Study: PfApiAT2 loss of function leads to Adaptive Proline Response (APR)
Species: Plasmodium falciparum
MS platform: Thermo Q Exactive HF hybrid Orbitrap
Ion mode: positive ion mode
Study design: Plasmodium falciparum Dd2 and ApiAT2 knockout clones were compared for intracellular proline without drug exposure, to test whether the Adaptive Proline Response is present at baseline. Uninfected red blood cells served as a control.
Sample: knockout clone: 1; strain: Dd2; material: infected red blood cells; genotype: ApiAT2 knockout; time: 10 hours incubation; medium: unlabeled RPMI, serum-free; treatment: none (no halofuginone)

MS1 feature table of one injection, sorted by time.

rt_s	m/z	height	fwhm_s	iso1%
321	113.964	2.7e5	1	-
321	214.079	3.7e5	52	-
321	75.100	3.0e5	7	-
321	146.081	2.9e5	25	-
321	214.085	6.1e5	4	-
322	513.318	3.1e6	3	27
322	341.304	2.2e6	3	21
322	477.297	2.0e6	3	26
322	535.301	9.0e5	3	30
322	617.384	3.7e5	4	74
323	124.087	2.3e6	3	-
323	493.292	1.5e6	3	25
323	163.133	1.5e6	5	-
323	511.303	1.3e6	3	25
323	108.081	1.2e6	3	-
323	339.289	9.5e5	3	20
323	475.281	8.8e5	3	26
323	284.098	4.3e5	6	-
323	550.628	4.0e5	4	34
323	533.285	3.8e5	3	25
324	214.081	3.8e5	34	-
324	124.087	2.1e6	1	-
325	152.056	1.6e6	2	-
325	108.081	8.8e5	5	-
325	507.269	4.0e5	3	31
326	467.276	2.4e6	3	26
326	124.087	1.9e6	3	-
326	485.287	1.7e6	3	25
326	313.273	1.4e6	3	20
326	449.266	1.3e6	3	28
326	543.340	5.5e5	4	71
326	527.402	4.6e5	4	52
326	774.541	2.6e6	3	49
326	182.985	1.5e6	3	-
326	141.958	9.6e5	2	-
326	172.956	6.0e5	2	-
326	98.512	4.6e5	1	-
326	159.969	3.8e5	2	-
326	110.020	3.2e5	1	-
326	131.930	3.4e5	2	-
326	83.616	2.9e5	4	-
327	102.128	4.4e5	4	-
327	469.295	4.0e5	4	56
327	772.525	3.0e5	3	54
328	748.525	2.8e6	3	50
328	83.616	6.0e5	3	-
328	83.728	2.7e5	4	-
329	738.541	4.4e5	2	45
329	163.133	1.3e6	8	-
329	788.520	4.9e5	5	-
329	790.536	2.0e6	3	48
330	85.169	4.3e5	3	-
330	80.502	2.7e5	3	-
330	108.081	6.8e5	2	-
330	85.393	7.2e5	2	-
330	85.281	3.4e5	2	-
331	153.053	3.5e5	5	-
331	88.284	3.4e5	2	-
331	85.505	3.1e5	3	-
331	85.170	7.5e5	3	-
331	85.393	6.1e5	2	-
331	84.946	2.7e5	2	-
331	153.060	1.0e6	6	-
331	118.065	8.0e5	3	-
331	754.535	7.7e5	4	50
331	728.557	5.8e5	3	44
331	82.279	4.2e5	2	-
331	85.281	3.2e5	3	-
332	762.504	4.8e5	4	39
332	211.105	4.6e5	7	8
332	780.551	5.3e5	3	53
332	752.520	6.0e5	4	48
333	174.038	8.8e5	6	-
333	82.279	7.1e5	3	-
333	82.390	3.0e5	3	-
333	770.563	2.6e6	5	42
333	82.727	5.0e5	2	-
333	82.055	4.3e5	3	-
333	74.096	1.3e6	2	-
333	118.065	7.9e5	1	-
333	108.081	5.9e5	1	-
333	727.545	2.9e5	3	-
334	702.542	7.0e5	3	43
334	326.377	3.6e5	4	-
334	82.727	9.4e5	2	-
334	603.534	4.9e5	3	47
334	82.838	4.1e5	2	-
334	601.519	2.8e5	4	49
335	82.503	5.7e5	4	-
335	82.951	2.8e5	3	-
335	136.061	5.8e5	2	-
336	79.612	5.6e5	3	-
336	731.540	5.4e5	3	-
336	732.552	1.4e6	3	44
336	242.284	5.0e5	5	25
336	730.537	1.3e6	3	-
337	79.836	1.5e6	3	-
337	577.519	9.7e5	3	45
337	360.362	7.9e5	6	26
337	118.065	7.6e5	4	-
337	728.521	6.5e5	3	50
337	108.081	6.1e5	4	-
337	79.835	6.1e5	4	-
337	79.948	6.1e5	3	-
337	79.611	3.1e5	1	-
337	79.612	9.8e5	3	-
337	575.503	5.9e5	3	-
337	79.724	3.9e5	3	-
337	83.576	2.7e5	6	-
337	182.985	1.3e6	2	5
337	141.958	9.9e5	1	-
337	214.085	4.7e5	4	-
337	159.969	4.3e5	1	-
337	98.512	3.5e5	1	-
337	335.305	3.2e5	3	-
337	172.956	2.8e5	1	-
338	491.308	3.1e5	4	-
338	704.521	2.3e6	3	42
338	136.062	1.0e6	5	7
338	79.388	5.0e5	3	-
338	712.489	4.9e5	6	40
338	702.505	8.0e5	3	42
338	344.227	3.6e5	5	-
339	700.490	5.1e5	3	39
339	76.722	2.8e5	3	-
339	118.065	7.9e5	2	-
339	599.319	2.9e5	3	45
340	339.288	2.8e6	3	22
340	688.489	2.2e6	3	46
340	581.308	2.8e5	3	39
340	616.176	2.1e6	10	42
340	686.474	1.5e6	3	40
340	338.341	6.2e5	2	-
340	676.489	3.4e5	3	46
341	732.515	4.6e5	4	-
341	118.065	8.8e5	2	-
341	662.475	8.7e5	3	39
341	768.551	2.9e5	7	-
341	337.273	8.5e5	2	22
341	384.114	6.9e5	5	18
341	754.535	6.7e5	3	43
341	330.300	6.5e5	5	20
341	780.551	4.3e5	3	53
341	752.520	4.2e5	2	44
341	164.092	4.1e5	17	-
341	730.500	3.7e5	3	61
341	762.561	3.2e5	3	-
341	798.526	2.9e5	4	32
341	678.175	2.7e5	7	-
342	362.341	4.4e5	3	25
342	782.495	3.9e5	3	55
342	784.510	1.1e6	5	49
342	348.289	1.1e6	10	-
342	758.566	7.5e5	3	46
342	760.582	6.6e5	3	-
342	734.531	4.0e5	3	43
342	736.546	3.1e5	3	41
343	786.526	2.2e6	5	43
343	571.428	7.2e5	2	60
343	328.320	6.8e5	5	26
343	756.550	6.5e5	3	39
343	761.585	4.5e5	3	-
343	603.534	4.4e5	5	-
344	788.541	3.7e6	5	53
344	118.065	9.5e5	3	-
344	314.305	7.7e5	6	27
344	587.365	4.1e5	3	88
344	256.299	3.6e5	9	-
344	74.096	3.5e6	3	-
344	583.323	7.7e5	2	27
344	214.081	4.3e5	6	-
344	137.045	3.9e5	7	-
344	186.512	3.7e5	5	-
344	185.934	3.7e5	4	-
344	763.529	2.9e5	5	-
344	326.305	2.9e5	5	-
345	621.415	3.7e5	5	-
345	335.334	3.0e5	5	-
345	298.346	6.6e5	6	19
345	408.415	6.3e5	5	-
345	83.576	6.2e5	5	-
345	86.095	3.7e5	5	-
345	761.513	2.9e5	4	-
345	730.536	1.1e6	3	45
345	314.341	2.7e5	5	-
346	187.218	9.3e5	6	18
346	760.510	5.8e5	4	-
346	172.956	3.7e5	3	-
346	581.308	3.7e5	3	45
346	728.520	3.3e5	3	-
346	188.228	1.9e6	7	-
347	407.412	2.3e6	6	-
347	186.215	1.9e6	3	-
347	350.305	7.0e5	8	30
347	409.409	6.8e5	6	-
347	284.344	3.9e5	8	-
347	349.292	3.0e5	8	-
347	386.398	2.7e5	5	-
347	368.424	1.8e6	4	34
347	615.179	1.8e6	4	-
347	108.081	9.6e5	29	11
347	762.526	7.1e5	5	-
347	513.322	5.7e5	3	61
347	317.324	5.4e5	10	-
347	98.984	3.9e5	3	-
347	186.235	3.9e5	6	-
347	271.318	3.8e5	5	-
348	286.310	5.4e5	5	-
348	555.292	4.3e5	3	-
348	557.412	2.7e5	4	-
348	214.079	3.0e5	8	-
348	270.315	1.6e6	5	-
348	131.162	3.6e5	2	-
349	228.268	1.9e6	6	-
349	340.393	4.2e5	5	23
349	244.263	7.6e5	11	17
349	326.378	6.8e5	5	27
350	334.326	2.7e5	2	-
350	163.133	1.6e6	17	-
350	330.300	5.6e5	7	21
350	229.272	3.3e5	6	-
350	316.320	2.2e6	11	-
350	338.341	6.0e5	1	17
350	760.583	3.5e5	2	-
350	740.520	3.0e5	2	-
351	214.100	2.9e5	3	-
351	144.982	2.3e6	2	-
351	636.422	6.8e5	3	34
352	593.441	6.7e5	4	75
352	214.081	3.0e5	3	-
352	272.294	2.7e5	14	-
352	131.162	1.8e6	1	-
352	146.980	2.0e6	2	-
352	302.305	3.6e6	5	17
352	330.336	3.2e6	5	23
352	124.087	2.9e6	15	-
352	182.985	2.7e6	3	6
352	200.237	2.2e6	4	15
352	430.388	8.3e5	5	28
352	298.346	6.3e5	4	16
352	312.362	5.8e5	5	23
352	634.407	5.5e5	4	40
352	609.377	4.5e5	3	82
352	340.258	4.2e5	3	23
352	403.425	3.7e5	3	27
352	236.237	3.6e5	4	-
352	223.988	3.3e5	6	-
352	562.482	2.7e5	4	39
353	131.162	2.4e6	2	-
353	83.060	3.3e5	9	-
353	146.980	2.4e6	1	-
353	137.046	7.2e5	1	-
354	388.253	8.1e5	6	-
354	103.956	5.9e5	5	-
354	349.292	2.8e5	4	-
355	402.393	1.2e6	5	30
355	121.966	6.4e5	4	-
355	393.209	3.4e5	4	-
355	608.392	1.1e6	3	31
355	353.935	3.2e5	4	-
355	187.218	9.2e5	8	-
355	105.954	2.9e5	4	-
356	124.087	2.8e6	5	-
356	86.096	4.9e5	5	-
356	624.385	3.4e5	3	-
356	87.055	3.3e5	32	-
356	185.934	2.7e5	7	-
356	163.133	1.6e6	13	-
356	98.512	6.1e5	1	-
356	131.930	6.0e5	1	-
356	222.221	2.8e5	6	-
357	535.335	5.0e5	3	72
357	621.415	4.4e5	5	36
357	579.425	3.3e5	3	33
357	402.357	7.3e5	4	23
357	230.247	2.4e6	5	16
357	774.598	3.3e5	3	47
358	558.318	7.7e5	3	30
359	124.087	2.9e6	8	-
359	182.985	2.7e6	6	4
359	746.568	1.4e6	3	42
359	172.956	9.2e5	3	-
359	159.969	8.7e5	3	-
359	217.154	8.0e5	5	12
359	615.454	6.7e5	3	62
359	367.237	4.9e5	4	-
359	131.930	4.7e5	3	-
359	556.303	4.4e5	3	-
359	98.512	4.2e5	3	-
359	554.287	3.7e5	3	37
359	267.078	3.1e5	5	-
359	110.020	3.0e5	2	-
359	278.247	2.8e5	5	-
359	141.958	2.5e6	3	-
359	113.964	3.6e5	3	-
360	266.074	2.8e6	5	-
360	256.299	8.3e5	4	-
360	200.201	6.2e5	11	-
360	303.140	2.5e6	5	11
360	487.178	1.7e6	3	21
360	509.160	1.1e6	4	-
360	259.282	1.0e6	14	11
360	137.046	9.7e5	1	-
360	744.552	4.7e5	2	-
360	338.341	4.5e5	5	-
360	104.107	3.7e5	3	-
360	631.391	3.0e5	3	41
360	152.057	2.7e5	1	-
361	530.287	1.6e6	3	36
361	130.154	4.5e5	4	-
361	130.154	5.3e5	3	-
361	274.274	9.0e5	6	-
362	508.303	4.1e5	3	21
363	218.211	3.2e5	11	-
363	231.143	2.7e5	24	-
363	131.156	4.6e5	6	-
363	353.222	4.1e5	5	31
363	230.140	2.1e6	26	-
363	617.178	4.0e5	3	-
363	295.287	3.2e5	3	-
363	137.046	3.2e5	2	-
364	214.100	2.9e5	2	-
364	298.310	9.5e5	20	-
364	601.439	3.5e5	3	-
365	203.139	1.3e6	6	-
365	245.186	3.4e5	5	-
365	580.360	3.0e5	5	36
365	144.982	2.6e6	2	-
365	102.128	1.1e6	20	-
365	182.190	3.0e5	10	-
365	557.347	4.6e5	3	54
366	214.079	3.0e5	14	-
366	159.030	4.3e5	50	-
366	214.081	2.8e5	3	-
366	288.149	3.9e5	6	-
367	259.282	7.8e5	4	-
367	137.046	1.1e6	1	-
367	131.930	6.4e5	2	-
367	187.218	4.5e5	4	15
367	338.341	3.5e5	2	-
367	455.188	3.8e6	3	17
367	124.087	2.7e6	4	-
367	407.412	1.5e6	1	27
367	172.956	8.1e5	1	-
367	637.467	5.7e5	4	69
367	104.107	4.2e5	1	-
367	98.512	3.8e5	1	-
367	228.098	1.8e6	4	8
368	250.079	1.4e6	5	11
368	103.956	9.1e5	4	-
368	121.966	9.4e5	4	-
368	477.170	5.4e5	4	24
368	353.935	4.7e5	4	-
368	123.964	4.7e5	5	-
369	118.065	9.8e5	43	-
369	101.071	8.8e5	23	-
369	187.218	4.3e5	9	-
369	187.144	4.3e5	6	-
369	214.100	3.0e5	7	-
369	102.128	1.2e6	3	-
369	105.954	4.7e5	4	-
369	83.060	6.8e5	7	-
370	190.992	4.4e5	23	-
370	147.076	2.2e6	13	-
370	104.107	2.1e6	1	-
370	100.112	3.1e5	19	-
370	136.062	2.9e5	2	-
370	146.980	2.8e6	4	-
370	186.213	7.6e5	8	-
370	432.280	6.4e5	5	-
371	172.956	4.7e5	2	-
371	131.930	4.2e5	2	-
371	272.258	3.1e5	14	-
372	124.087	2.8e6	7	-
372	102.128	1.4e6	3	-
372	369.383	9.3e5	3	30
372	102.128	1.4e6	1	-
372	530.324	3.5e5	3	30
373	107.070	4.0e5	57	-
373	466.329	3.3e5	3	25
373	101.071	8.6e5	4	-
373	214.100	2.9e5	6	-
374	579.361	2.9e5	4	60
374	104.107	3.5e5	2	-
374	659.481	4.5e5	3	76
374	75.100	4.2e5	21	-
374	528.308	3.4e5	3	35
374	186.214	7.0e5	7	-
374	300.325	4.0e5	23	-
375	147.076	1.1e6	7	-
375	282.206	3.6e5	5	-
375	102.128	1.7e6	5	-
375	502.292	8.2e5	3	33
376	144.982	3.5e6	9	-
377	407.412	1.0e6	2	-
377	480.308	5.8e5	3	32
377	137.046	4.2e5	2	-
377	186.213	6.4e5	14	-
377	144.138	3.2e5	22	17
378	140.143	4.8e5	5	-
